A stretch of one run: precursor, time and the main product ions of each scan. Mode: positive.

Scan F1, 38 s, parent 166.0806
* 77.0412		79
* 82.9837		51
* 91.0567		277
* 92.0561		60
* 93.0707		111
* 95.0498		277
* 96.0490		124
* 102.0429		115
* 102.9721		53
* 103.0526		999
* 104.0395		79
* 105.0465		173
* 107.0477		45
* 110.0559		55
* 118.0669		57
* 119.0733		51
* 120.0810		797
* 121.0835		111
* 122.0829		53

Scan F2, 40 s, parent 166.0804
* 77.0385		129
* 79.0600		71
* 91.0499		244
* 94.0668		65
* 95.0493		71
* 102.0461		59
* 103.0538		999
* 105.0394		59
* 106.0543		46
* 118.0602		46
* 119.0735		50
* 120.0831		636
* 121.0851		176
* 122.0831		54

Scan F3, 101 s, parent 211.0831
* 67.0578		49
* 85.0345		49
* 121.0853		73
* 130.0767		56
* 141.0583		83
* 143.0716		76
* 155.1490		76
* 165.0250		61
* 168.0678		478
* 169.0696		137
* 181.0720		51
* 183.0908		208
* 184.0961		66
* 196.0650		223
* 197.0657		125
* 198.0942		56
* 211.0863		999

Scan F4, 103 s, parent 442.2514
* 70.0674		93
* 86.0972		179
* 87.0563		31
* 133.0608		52
* 147.0693		38
* 181.0974		55
* 185.1617		237
* 200.1355		66
* 211.1398		36
* 213.0880		303
* 214.0861		32
* 227.1047		36
* 229.1527		32
* 230.1133		999
* 231.1200		63
* 235.0960		31
* 244.1293		154
* 329.1767		71
* 379.1933		32

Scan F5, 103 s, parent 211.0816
* 84.9608		46
* 114.0910		46
* 119.0734		48
* 141.0505		46
* 167.0603		62
* 168.0672		999
* 169.0691		133
* 172.0605		42
* 178.0480		60
* 181.0716		66
* 182.0938		60
* 183.0871		241
* 183.1533		60
* 184.0948		60
* 193.0751		44
* 196.0621		360
* 197.0666		263
* 200.0543		66

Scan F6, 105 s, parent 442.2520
* 70.0671		101
* 86.0956		263
* 99.0076		32
* 133.0589		91
* 147.0744		131
* 173.1295		72
* 185.1622		113
* 186.1725		40
* 212.1062		38
* 213.0854		311
* 214.1026		44
* 227.1000		63
* 230.1142		999
* 231.1131		174
* 233.0701		51
* 244.1303		243
* 329.1771		34

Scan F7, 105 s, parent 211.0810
* 140.0531		61
* 141.0582		48
* 154.0710		49
* 166.0688		35
* 168.0685		999
* 169.0688		178
* 179.0554		81
* 181.0719		51
* 182.0797		62
* 183.0900		544
* 184.0913		38
* 192.0669		64
* 193.0576		38
* 196.0626		466
* 197.0703		117

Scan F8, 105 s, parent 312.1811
* 70.0657		199
* 84.0908		68
* 137.0148		68
* 156.0314		57
* 169.1337		105
* 170.1347		54
* 173.0487		99
* 180.0783		91
* 193.1019		71
* 197.1290		114
* 202.0883		57
* 203.0408		65
* 213.1201		999
* 224.0388		54
* 231.0965		139
* 244.7618		94
* 250.0455		77
* 257.1099		88
* 259.1068		105
* 273.7549		60
* 305.0938		94

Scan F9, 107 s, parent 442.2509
* 70.0662		128
* 72.0813		31
* 86.0977		73
* 115.0875		47
* 130.0521		60
* 133.0582		92
* 147.0759		160
* 173.1296		144
* 174.1322		45
* 185.1653		135
* 201.2104		31
* 204.1233		33
* 212.1016		31
* 213.0866		258
* 227.1006		112
* 229.1532		46
* 230.1123		999
* 233.0702		55
* 244.1278		557
* 245.1263		60
* 246.1102		32
* 249.0690		31
* 272.1019		37
* 288.1564		32
* 314.1339		31
* 325.1306		36
* 327.1581		31

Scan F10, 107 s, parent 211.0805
* 86.0958		45
* 98.0650		31
* 135.0819		34
* 138.1364		39
* 139.0668		40
* 140.0457		45
* 153.0364		43
* 167.0561		45
* 168.0672		999
* 169.0763		113
* 177.0547		63
* 179.0535		31
* 181.0823		31
* 182.0875		52
* 183.0911		648
* 184.0967		77
* 190.9909		34
* 192.0671		77
* 196.0619		585
* 197.0681		185
* 198.0736		71

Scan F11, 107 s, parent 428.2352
* 84.0441		57
* 86.0958		41
* 127.0558		64
* 128.0348		41
* 130.0511		90
* 147.0741		80
* 157.1403		37
* 164.0870		51
* 169.1252		67
* 183.1167		62
* 185.1171		57
* 188.0775		41
* 199.1790		50
* 227.1069		142
* 229.1146		44
* 230.1217		87
* 233.0722		83
* 244.1273		999
* 245.1280		128
* 279.1177		58
* 292.0976		57
* 295.1230		48
* 299.2768		37
* 314.1791		37
* 351.1709		37
* 360.1868		46
* 392.1499		37
* 397.6600		48
* 401.2526		42
* 414.1226		44

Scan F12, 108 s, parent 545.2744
* 70.0604		109
* 110.0229		97
* 119.0828		163
* 137.0746		94
* 141.0735		154
* 143.0945		81
* 153.0995		130
* 157.0960		85
* 158.0925		85
* 175.0672		103
* 185.0933		85
* 195.0710		94
* 199.1045		112
* 202.1223		190
* 203.1046		290
* 204.0995		85
* 212.1005		112
* 215.1395		999
* 216.1405		263
* 227.0641		169
* 230.1116		709
* 235.0867		247
* 270.1183		103
* 287.1390		112
* 298.1796		94
* 316.1865		296
* 317.2257		100
* 331.1696		181
* 332.1499		263
* 338.1426		109
* 348.1862		106
* 373.1857		100
* 428.6725		133
* 453.1369		139
* 510.1884		97
* 542.1174		136

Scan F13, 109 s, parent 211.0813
* 86.0957		40
* 98.1028		43
* 102.9659		43
* 125.0876		35
* 128.0419		53
* 138.1327		31
* 140.0607		43
* 146.0681		32
* 164.9945		45
* 168.0665		999
* 169.0740		184
* 180.0527		33
* 182.0851		73
* 183.0914		191
* 184.0934		120
* 189.0928		36
* 192.0670		55
* 196.0625		312
* 197.0754		104
* 198.0744		55
* 209.1258		47

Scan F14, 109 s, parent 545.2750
* 86.0957		83
* 119.0875		91
* 120.0852		123
* 123.0570		91
* 153.1039		110
* 154.1027		78
* 169.1334		107
* 181.0999		134
* 185.0899		88
* 186.0896		88
* 195.0717		217
* 199.1091		102
* 202.1155		335
* 208.0671		88
* 213.1016		83
* 214.1044		83
* 215.1393		999
* 216.1416		147
* 221.0436		104
* 230.1154		967
* 231.1178		80
* 252.0959		83
* 264.1382		150
* 279.1436		78
* 286.1729		80
* 297.1151		102
* 298.1707		220
* 313.1516		110
* 314.1305		193
* 316.1892		324
* 317.1914		129
* 319.7964		99
* 331.1566		338
* 332.1455		166
* 340.1144		78
* 359.1683		91

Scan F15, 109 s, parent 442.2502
* 70.0657		234
* 86.0965		159
* 115.0805		76
* 116.0673		78
* 117.0651		80
* 127.0916		71
* 130.0476		90
* 139.0893		73
* 141.1037		64
* 147.0742		189
* 152.1309		83
* 169.1333		305
* 173.1280		133
* 185.1596		232
* 186.0896		71
* 186.1678		78
* 197.1316		163
* 203.1045		69
* 209.0521		64
* 212.1045		76
* 213.0926		97
* 214.1610		111
* 225.0705		62
* 226.0853		64
* 227.1005		204
* 230.1128		999
* 231.0877		62
* 233.0809		62
* 244.1267		713
* 311.1694		76
* 314.3596		92
* 324.1771		71
* 326.1656		73
* 341.0908		92
* 379.0822		83
* 405.3358		88

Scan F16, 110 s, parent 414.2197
* 70.0657		76
* 86.0957		181
* 99.0457		110
* 115.0874		68
* 116.0673		122
* 117.0720		122
* 130.0462		116
* 130.1057		82
* 143.1204		99
* 144.1180		62
* 147.0775		835
* 148.0779		62
* 168.0791		93
* 171.1506		68
* 172.1193		65
* 183.1449		136
* 197.1377		85
* 198.1210		153
* 213.1268		323
* 214.1424		105
* 226.1236		71
* 227.1174		110
* 228.1073		76
* 232.0666		79
* 234.0615		74
* 241.0808		74
* 244.1270		999
* 245.1272		235
* 246.1300		85
* 299.0781		65
* 300.1263		68
* 311.1357		68
* 329.1425		76
* 352.6534		82
* 367.2006		68
* 375.2200		71

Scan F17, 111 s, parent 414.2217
* 70.0672		111
* 86.0983		53
* 116.0687		47
* 130.0494		182
* 143.1169		81
* 147.0754		325
* 213.1217		159
* 214.1278		72
* 215.1201		35
* 227.1025		207
* 244.1282		999
* 245.1337		90

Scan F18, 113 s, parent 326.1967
* 70.0666		284
* 71.0667		101
* 99.0518		141
* 116.0707		107
* 129.1040		73
* 136.0760		62
* 137.0816		65
* 148.0620		59
* 155.0771		84
* 157.0678		107
* 172.0439		68
* 174.0307		56
* 176.1139		84
* 178.0223		59
* 180.0489		73
* 183.0754		70
* 183.1463		175
* 185.1685		68
* 187.1427		59
* 188.0244		68
* 189.0397		76
* 199.1266		59
* 211.1395		76
* 213.1220		999
* 214.1280		172
* 215.1382		90
* 216.9586		73
* 221.0809		59
* 229.1524		87
* 237.0545		59
* 238.0762		68
* 242.0563		82
* 258.1427		65
* 272.1641		82
* 287.0507		84
* 301.1091		87

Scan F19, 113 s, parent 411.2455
* 70.0659		141
* 96.0428		32
* 116.0704		100
* 117.0717		47
* 133.0519		54
* 147.0772		70
* 148.0542		49
* 152.1462		52
* 156.0686		42
* 170.1260		46
* 171.1453		177
* 172.1439		49
* 175.1256		40
* 183.1876		47
* 199.1379		43
* 202.0968		32
* 203.1039		38
* 206.0853		36
* 213.1201		999
* 214.1176		72
* 215.1504		42
* 227.0922		59
* 229.1465		43
* 232.0951		31
* 240.1066		42
* 242.9894		31
* 244.1192		113
* 257.1298		31
* 262.1656		43
* 266.1095		36
* 313.1958		35
* 319.1120		39
* 335.1008		45
* 341.6906		54
* 360.1856		60
* 379.1681		32

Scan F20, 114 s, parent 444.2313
* 70.0642		190
* 86.0955		113
* 101.0703		69
* 116.0738		66
* 124.1267		75
* 128.1065		53
* 129.1040		111
* 130.0455		171
* 133.0519		55
* 144.0793		53
* 147.0744		204
* 148.0775		60
* 169.1298		122
* 173.1243		182
* 185.1599		89
* 187.0642		62
* 199.1176		71
* 201.1221		60
* 214.0998		58
* 217.1089		55
* 225.1177		60
* 227.0986		259
* 229.1138		66
* 230.1121		157
* 231.0971		135
* 244.1273		999
* 245.1307		219
* 249.1084		77
* 263.1029		62
* 310.1350		69
* 328.1384		71
* 342.1974		60
* 355.1707		55
* 362.0510		55
* 378.1262		62
* 399.1345		62

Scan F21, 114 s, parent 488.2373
* 97.9890		104
* 98.0647		119
* 99.0518		123
* 111.0545		123
* 120.0793		181
* 136.0418		158
* 147.0786		346
* 157.0598		127
* 164.0293		227
* 171.0671		123
* 182.0423		227
* 197.1258		165
* 201.1103		111
* 217.1299		419
* 218.1103		123
* 224.0479		115
* 225.1177		127
* 229.1537		999
* 230.1474		165
* 244.1294		734
* 245.1261		207
* 246.0891		131
* 256.1699		115
* 256.7109		127
* 258.1119		123
* 274.1341		115
* 277.1183		154
* 297.0854		108
* 302.9813		131
* 315.2070		123
* 320.1262		111
* 341.1796		538
* 374.8116		108
* 387.2161		138
* 434.1921		131
* 485.6531		111

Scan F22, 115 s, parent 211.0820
* 70.0602		40
* 107.0543		52
* 114.0909		50
* 117.0579		50
* 138.1284		39
* 141.0503		60
* 143.0559		42
* 146.0677		31
* 152.0755		62
* 154.0643		113
* 156.0868		37
* 157.1717		62
* 168.0667		521
* 169.0733		125
* 177.0542		31
* 179.0596		214
* 181.0715		39
* 182.0842		76
* 183.0903		188
* 185.0645		57
* 192.0665		65
* 193.0736		44
* 196.0645		449
* 197.0668		521
* 198.0713		28
* 211.0845		999

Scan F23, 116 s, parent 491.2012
* 70.0640		140
* 84.0380		80
* 101.0238		131
* 113.0652		78
* 120.0796		142
* 127.0554		83
* 136.0715		76
* 148.0543		83
* 171.0744		200
* 173.0754		83
* 176.0344		99
* 178.1244		71
* 181.0943		122
* 182.0446		360
* 183.1515		145
* 197.1169		76
* 199.1896		80
* 201.1194		80
* 208.0758		78
* 217.1293		264
* 218.1315		94
* 229.1545		999
* 230.1572		191
* 231.1154		71
* 235.1479		71
* 244.1290		276
* 245.1287		271
* 246.0413		113
* 263.0759		90
* 309.0808		76
* 314.1442		80
* 339.1855		80
* 341.1750		73
* 342.1843		193
* 377.1601		73
* 396.2491		76

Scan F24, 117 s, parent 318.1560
* 70.0637		230
* 84.0757		107
* 91.0559		94
* 100.0822		91
* 103.0563		97
* 120.0796		175
* 125.0730		120
* 129.1075		117
* 130.0647		454
* 140.0830		97
* 147.1118		665
* 148.1140		107
* 153.0985		328
* 155.0850		110
* 176.0801		94
* 181.0990		292
* 188.9083		91
* 204.1611		101
* 205.0983		97
* 209.1102		107
* 216.1308		110
* 217.1277		302
* 218.1477		94
* 219.1363		120
* 226.1423		120
* 227.1151		545
* 233.0770		94
* 235.1740		91
* 244.1614		289
* 245.1288		123
* 255.1121		626
* 268.1097		126
* 272.1536		97
* 300.1692		999
* 301.1640		253
* 302.1941		110

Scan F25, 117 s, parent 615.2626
* 70.0655		79
* 129.1015		63
* 139.0815		31
* 181.0958		97
* 195.1085		61
* 205.1011		47
* 209.0930		45
* 215.7586		32
* 220.0870		32
* 222.1247		72
* 240.1326		117
* 247.1112		999
* 248.1162		99
* 252.0244		35
* 258.1120		31
* 286.1394		63
* 351.1671		91
* 358.1450		56
* 369.1717		223
* 386.1633		49

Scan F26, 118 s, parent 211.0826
* 71.0667		76
* 84.0789		91
* 86.0955		88
* 88.9456		64
* 115.0939		95
* 131.0523		59
* 138.1261		118
* 142.0514		108
* 153.0874		51
* 154.0707		76
* 157.0759		51
* 158.0760		59
* 167.0556		76
* 167.1544		83
* 168.0665		999
* 169.0680		181
* 179.0585		184
* 180.0667		78
* 181.0878		51
* 182.0850		267
* 183.0886		641
* 184.0986		86
* 193.0838		61
* 196.0589		566
* 197.0654		571
* 198.0667		73
* 211.0838		862

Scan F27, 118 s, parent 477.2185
* 70.0548		74
* 150.0534		115
* 151.0612		108
* 157.0945		167
* 158.1081		79
* 160.1020		93
* 166.0602		72
* 168.0639		184
* 170.0762		79
* 173.0316		65
* 180.1121		72
* 183.1445		72
* 185.0905		208
* 186.0978		79
* 188.0332		86
* 189.0485		72
* 201.1017		69
* 203.0767		91
* 205.0617		67
* 207.1023		76
* 214.0505		294
* 229.1521		999
* 230.1492		237
* 238.1099		69
* 249.0903		447
* 250.1020		98
* 275.7724		72
* 283.1126		79
* 291.1497		62
* 338.1767		129
* 339.1268		62
* 342.0560		62
* 343.2005		69
* 360.1131		103
* 378.1263		167
* 396.2190		81

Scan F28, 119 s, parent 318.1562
* 70.0629		70
* 82.0690		60
* 84.0849		81
* 98.0608		62
* 100.0058		54
* 103.0535		56
* 120.0795		174
* 125.0712		141
* 128.0994		70
* 129.1023		120
* 130.0629		106
* 136.0712		75
* 142.0819		56
* 144.1178		72
* 147.0556		62
* 147.1126		174
* 148.0585		66
* 153.1015		230
* 157.0281		64
* 159.0554		58
* 181.1000		259
* 182.0533		66
* 199.1178		116
* 209.1071		56
* 216.1241		68
* 217.1310		141
* 226.1550		211
* 227.1189		346
* 228.1117		75
* 244.1621		164
* 245.1285		70
* 255.1155		106
* 263.1753		58
* 283.1356		81
* 300.1695		999
* 301.1743		263

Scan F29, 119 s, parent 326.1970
* 70.0646		94
* 86.0986		73
* 87.0980		48
* 116.0707		125
* 130.0474		36
* 139.0816		32
* 150.0466		53
* 163.0351		37
* 172.0438		35
* 183.1475		69
* 184.1553		74
* 185.1623		110
* 208.1128		32
* 211.1491		55
* 212.8196		47
* 213.1224		999
* 214.1226		119
* 215.1330		36
* 227.0060		32
* 229.1574		156
* 265.1125		35
* 274.0289		39
* 288.1558		37
* 297.1078		31
* 304.2589		32
* 323.1675		36

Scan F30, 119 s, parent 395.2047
* 68.0529		102
* 70.0656		77
* 110.0710		495
* 112.0915		77
* 121.0850		85
* 143.1171		80
* 155.0924		519
* 156.0934		80
* 166.0604		87
* 167.0805		75
* 169.0223		77
* 177.1409		85
* 181.0949		154
* 182.1138		85
* 183.1503		80
* 200.0995		89
* 204.0773		77
* 204.1411		82
* 208.1036		154
* 217.1194		601
* 225.1467		117
* 232.0857		77
* 233.1454		82
* 249.0969		340
* 252.1056		67
* 266.1229		999
* 267.1326		134
* 276.1706		112
* 276.2598		80
* 293.1874		117
* 296.1335		80
* 329.1494		82
* 345.1720		107
* 353.7191		72
* 363.1776		137
* 364.1783		80

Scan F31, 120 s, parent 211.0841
* 70.0656		84
* 94.9840		56
* 96.0492		84
* 120.0771		49
* 130.0401		61
* 152.0520		65
* 155.1481		30
* 156.0790		63
* 166.0558		47
* 167.0640		59
* 167.1464		54
* 168.0670		796
* 169.0735		101
* 174.9909		75
* 179.0556		271
* 182.0862		65
* 183.0894		398
* 184.0962		51
* 185.0820		80
* 196.0618		304
* 197.0655		550
* 198.0759		182
* 203.0678		51
* 211.0863		999

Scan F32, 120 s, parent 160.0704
* 95.0526		274
* 105.0720		329
* 117.0563		999
* 118.0672		685
* 142.0591		301
* 144.0412		369

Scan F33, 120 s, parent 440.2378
* 70.0656		351
* 86.1015		148
* 87.0563		135
* 98.0585		140
* 125.0732		119
* 130.0765		140
* 144.1024		127
* 167.0795		360
* 169.1383		135
* 183.1480		279
* 184.1061		148
* 194.0773		245
* 195.0752		245
* 196.0598		174
* 201.1468		123
* 208.1220		119
* 211.1450		165
* 212.0994		999
* 220.0683		157
* 226.1137		275
* 227.0976		127
* 229.1540		969
* 230.1145		830
* 239.1399		157
* 244.1322		114
* 245.1007		174
* 282.1335		114
* 300.1551		131
* 308.1853		131
* 310.1440		271
* 316.1248		169
* 326.1985		292
* 328.1789		186
* 332.0975		182
* 352.8445		174
* 357.2042		119

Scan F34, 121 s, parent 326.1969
* 70.0665		443
* 72.0860		63
* 86.0965		567
* 95.0648		91
* 102.0495		88
* 110.0695		85
* 116.0706		248
* 123.9991		72
* 141.0960		61
* 150.0701		85
* 156.0711		61
* 166.0526		61
* 172.0485		61
* 177.0968		55
* 183.1494		248
* 184.1468		83
* 185.0908		72
* 185.1627		157
* 190.0286		154
* 199.1179		61
* 208.0025		69
* 211.1492		256
* 213.1228		999
* 214.1257		350
* 215.1381		118
* 221.1477		88
* 229.1547		580
* 232.0761		52
* 242.0369		58
* 248.1841		58
* 268.1206		85
* 274.0396		83
* 278.0959		63
* 283.1097		58
* 296.1528		61
* 323.9129		55

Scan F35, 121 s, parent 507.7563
* 101.0667		202
* 110.0713		202
* 166.0604		128
* 181.0975		144
* 191.0824		150
* 195.1152		215
* 203.0952		131
* 208.1076		166
* 209.0875		135
* 217.1177		999
* 218.1154		435
* 226.1200		144
* 235.1157		230
* 237.1244		183
* 246.1243		234
* 247.1208		163
* 249.0968		160
* 261.1251		163
* 266.1252		202
* 277.1082		157
* 287.1613		125
* 308.1966		122
* 314.1682		819
* 315.1698		135
* 337.2050		125
* 345.1624		506
* 346.1687		122
* 362.1900		135
* 363.1743		640
* 446.2068		227
* 448.2645		179
* 473.2275		135
* 474.2106		477
* 475.1988		154
* 476.2699		128
* 491.2374		157

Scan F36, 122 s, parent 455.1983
* 70.0615		69
* 84.0498		96
* 112.0780		67
* 124.0701		53
* 129.0680		67
* 150.0545		51
* 153.0773		65
* 168.0955		51
* 169.1301		49
* 173.0570		47
* 184.1554		55
* 190.0931		67
* 195.0887		49
* 196.0805		71
* 209.1256		53
* 211.1431		65
* 213.0756		43
* 215.1397		999
* 216.1360		108
* 217.1414		106
* 225.1191		108
* 227.1022		55
* 231.1351		63
* 232.0373		69
* 241.0736		77
* 245.1093		146
* 253.1290		47
* 261.1103		61
* 281.1003		51
* 312.0877		67
* 316.1362		57
* 321.0741		61
* 325.1186		49
* 337.1230		47
* 340.2199		59
* 345.1522		55

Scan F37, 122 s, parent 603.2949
* 101.0667		43
* 136.0739		69
* 147.0765		198
* 167.1135		33
* 169.1312		108
* 170.1346		38
* 197.1325		158
* 221.1098		36
* 227.1001		102
* 229.1504		101
* 231.0966		55
* 233.1291		92
* 244.1286		999
* 245.1358		61
* 273.1012		45
* 279.0640		36
* 287.1289		47
* 294.1776		50
* 299.1771		37
* 322.1829		36
* 326.1653		51
* 342.1717		48
* 343.1892		34
* 346.1239		87
* 358.1744		38
* 360.0337		42
* 360.1862		101
* 407.1920		157
* 434.1131		37
* 460.1783		37
* 461.2318		47
* 478.1399		37
* 489.2179		47
* 504.2421		80
* 573.2884		54
* 603.2924		42

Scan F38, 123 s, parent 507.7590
* 70.0648		132
* 101.0718		79
* 110.0727		187
* 155.0927		161
* 159.0879		70
* 180.1149		78
* 181.0947		97
* 191.0820		134
* 195.1072		92
* 208.1059		115
* 209.0918		165
* 213.1249		74
* 217.1198		999
* 235.1152		214
* 237.1165		125
* 238.1296		61
* 246.1273		81
* 249.0929		123
* 266.1242		312
* 272.1372		69
* 287.1618		65
* 296.1596		85
* 314.1688		661
* 315.1763		139
* 327.1568		81
* 328.6814		97
* 337.6974		59
* 345.1642		226
* 346.1521		343
* 347.1498		78
* 363.1780		356
* 446.2235		88
* 473.2175		136
* 474.2127		287
* 476.2540		66
* 492.2359		72

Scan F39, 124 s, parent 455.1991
* 70.0654		42
* 84.0430		48
* 129.0683		36
* 133.0524		37
* 154.1028		38
* 167.0863		33
* 169.0772		49
* 169.1304		111
* 181.1407		33
* 183.1020		40
* 195.0737		123
* 203.1319		41
* 208.1408		40
* 209.0891		47
* 213.0805		75
* 215.1384		999
* 216.1429		143
* 221.1196		33
* 222.0495		40
* 223.0670		33
* 226.1173		34
* 242.1662		41
* 244.1306		33
* 245.1222		58
* 247.1413		44
* 250.0760		33
* 261.0603		60
* 263.1449		47
* 281.1127		41
* 289.0661		42
* 292.1416		37
* 293.1226		40
* 296.1314		41
* 304.1818		36
* 367.0787		34
* 396.1362		34

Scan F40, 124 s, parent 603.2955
* 136.0742		77
* 147.0747		79
* 169.1333		111
* 170.1334		32
* 197.1285		255
* 217.1239		39
* 227.1036		44
* 233.1314		96
* 244.1291		999
* 245.1287		127
* 261.1250		87
* 360.1913		68
* 407.1902		83
* 504.2516		77
* 505.2360		33

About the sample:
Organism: Pseudomonas aeruginosa
Instrument: microTOF LC
Preparation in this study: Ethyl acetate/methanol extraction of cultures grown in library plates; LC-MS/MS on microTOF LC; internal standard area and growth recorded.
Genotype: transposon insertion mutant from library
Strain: PA14
Extract: ethyl acetate/methanol
Title: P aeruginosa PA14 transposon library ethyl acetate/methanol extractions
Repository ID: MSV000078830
